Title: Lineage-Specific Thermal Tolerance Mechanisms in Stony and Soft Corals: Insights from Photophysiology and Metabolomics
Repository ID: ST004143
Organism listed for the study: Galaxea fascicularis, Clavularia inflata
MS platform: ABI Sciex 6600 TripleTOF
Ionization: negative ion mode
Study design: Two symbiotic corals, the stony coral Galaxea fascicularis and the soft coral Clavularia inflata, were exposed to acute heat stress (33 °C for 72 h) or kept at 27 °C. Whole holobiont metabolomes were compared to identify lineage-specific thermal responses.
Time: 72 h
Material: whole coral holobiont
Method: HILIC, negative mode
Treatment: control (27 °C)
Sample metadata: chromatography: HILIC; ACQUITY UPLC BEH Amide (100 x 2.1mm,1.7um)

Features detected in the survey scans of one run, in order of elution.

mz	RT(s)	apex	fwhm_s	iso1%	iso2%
419.166	176	6.9e3	13	-	-
496.135	176	6.8e3	5	-	-
594.434	176	5.9e3	3	-	-
254.113	176	5.9e3	3	-	-
1157.695	176	5.1e3	3	73	63
536.150	176	5.0e3	3	-	-
327.228	176	4.9e3	4	-	-
553.305	176	4.7e3	3	-	-
566.378	176	4.6e3	4	-	-
626.344	176	3.6e3	4	-	-
613.245	176	3.5e3	8	-	-
481.154	176	3.5e3	8	-	-
371.095	176	3.4e3	8	-	-
429.149	176	3.4e3	5	-	-
718.315	176	3.3e3	4	-	-
993.524	176	3.1e3	5	47	-
378.128	176	2.9e3	3	-	-
555.136	176	2.7e3	7	-	-
636.252	176	2.4e3	4	-	-
674.506	176	2.2e3	3	-	-
492.342	177	3.6e4	6	26	-
408.153	177	1.6e4	5	22	37
360.093	177	1.6e4	3	21	-
1045.520	177	1.5e4	4	72	-
1025.676	177	1.5e4	3	54	-
258.061	177	1.3e4	3	-	-
153.031	177	1.1e4	3	-	-
214.071	177	1.1e4	3	-	-
767.407	177	9.4e3	5	41	53
540.317	177	8.9e3	3	37	-
413.168	177	8.6e3	4	-	-
376.185	177	7.1e3	3	-	-
642.421	177	7.0e3	3	-	-
246.953	177	6.1e3	3	-	-
182.045	177	5.9e3	3	-	-
1083.495	177	5.8e3	7	61	61
765.428	177	4.5e3	5	50	-
1081.498	177	4.1e3	6	81	-
125.000	177	3.7e3	3	-	-
366.091	177	3.6e3	3	-	-
361.174	177	3.3e3	12	-	-
415.166	177	3.3e3	3	-	-
478.222	177	3.1e3	4	-	-
352.027	177	3.0e3	3	-	-
586.262	177	2.7e3	4	-	-
588.211	177	2.4e3	4	-	-
669.492	178	2.3e4	5	39	-
174.040	178	2.1e4	3	-	-
759.322	178	1.7e4	3	-	-
243.169	178	1.7e4	3	-	-
179.038	178	1.4e4	4	-	-
580.306	178	1.4e4	5	24	-
331.113	178	1.2e4	3	-	-
138.055	178	9.8e3	3	-	-
609.166	178	9.6e3	7	33	45
941.607	178	9.5e3	4	57	-
959.472	178	9.4e3	5	40	-
325.200	178	9.3e3	3	-	-
871.564	178	9.2e3	4	50	-
715.449	178	7.7e3	3	-	-
492.232	178	7.0e3	3	-	-
582.323	178	6.6e3	4	-	-
516.072	178	4.2e3	7	-	-
551.280	178	3.9e3	5	-	-
167.045	178	3.4e3	3	-	-
869.549	178	3.4e3	3	-	-
612.235	178	2.3e3	4	-	-
751.416	178	3.9e4	5	50	86
490.326	178	2.7e4	5	31	-
223.028	178	1.6e4	4	-	-
354.164	178	1.5e4	3	-	-
552.361	178	1.4e4	4	-	-
427.289	178	1.4e4	5	23	-
755.414	178	1.2e4	5	37	-
1007.493	178	1.2e4	3	64	97
520.324	178	8.2e3	4	-	-
262.039	178	6.0e3	3	-	-
385.219	178	6.0e3	5	-	-
584.332	178	4.4e3	5	-	-
971.524	178	4.2e3	3	-	-
222.075	178	3.7e3	4	-	-
655.399	178	3.3e3	5	-	-
975.487	178	3.3e3	3	-	-
1026.513	178	2.9e3	6	-	-
594.358	178	2.7e3	4	-	-
377.099	178	2.3e3	4	-	-
909.543	179	1.7e4	4	55	-
843.534	179	1.1e4	3	-	-
478.324	179	8.8e3	5	29	-
614.390	179	6.8e3	5	-	-
1122.811	179	5.2e3	5	51	-
195.975	179	4.8e3	18	-	-
1180.757	179	4.3e3	4	90	90
193.978	179	3.4e3	17	-	-
534.270	179	3.2e3	5	-	-
655.477	180	2.6e4	5	30	-
957.471	180	2.2e4	6	56	-
528.304	180	1.6e4	5	44	-
294.156	180	1.6e4	3	-	-
556.313	180	1.2e4	7	-	-
